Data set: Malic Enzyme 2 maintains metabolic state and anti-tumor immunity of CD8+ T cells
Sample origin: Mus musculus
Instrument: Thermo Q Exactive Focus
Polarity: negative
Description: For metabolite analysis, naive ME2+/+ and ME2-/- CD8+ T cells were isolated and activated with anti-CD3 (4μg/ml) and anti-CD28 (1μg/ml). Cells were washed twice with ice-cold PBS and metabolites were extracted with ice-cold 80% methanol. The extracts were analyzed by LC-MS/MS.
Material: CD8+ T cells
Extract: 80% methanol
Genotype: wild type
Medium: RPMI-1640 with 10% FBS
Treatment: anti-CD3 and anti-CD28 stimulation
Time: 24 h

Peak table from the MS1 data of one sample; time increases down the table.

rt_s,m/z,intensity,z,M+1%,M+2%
153,177.017,6.0e5,-,-,-
153,437.242,5.1e5,-,-,-
153,281.060,4.2e5,-,-,-
153,317.829,3.8e5,-,-,-
153,428.339,2.0e5,-,-,-
154,389.292,8.9e5,1,27,-
154,435.104,7.4e5,-,-,-
154,289.088,7.0e5,-,-,-
154,231.944,6.2e5,-,-,-
154,520.082,5.1e5,-,-,-
154,401.900,3.5e5,-,-,-
154,366.100,2.8e5,-,-,-
154,437.292,2.4e5,-,-,-
154,221.875,2.0e5,-,-,-
154,621.034,1.8e5,-,-,-
154,417.874,1.7e5,-,-,-
154,226.802,1.5e5,-,-,-
155,299.027,3.8e5,-,-,-
155,605.060,3.1e5,-,-,-
155,316.922,2.9e5,-,-,-
155,290.091,2.4e5,-,-,-
155,155.027,2.4e5,-,-,-
155,243.054,2.3e5,-,-,-
155,274.126,2.1e5,-,-,-
155,261.042,1.7e5,-,-,-
155,536.056,1.6e5,-,-,-
155,152.036,1.3e5,-,-,-
156,106.041,1.2e6,-,-,-
156,256.064,3.4e5,-,-,-
156,513.136,2.6e5,-,-,-
156,396.147,2.4e5,-,-,-
156,145.051,1.8e5,-,-,-
157,482.296,1.0e6,1,38,-
157,279.124,6.1e5,-,-,-
157,225.186,4.1e5,-,-,-
157,126.996,3.0e5,-,-,-
157,351.034,2.4e5,-,-,-
157,158.960,2.1e5,-,-,-
157,486.878,2.0e5,-,-,-
157,410.163,1.9e5,-,-,-
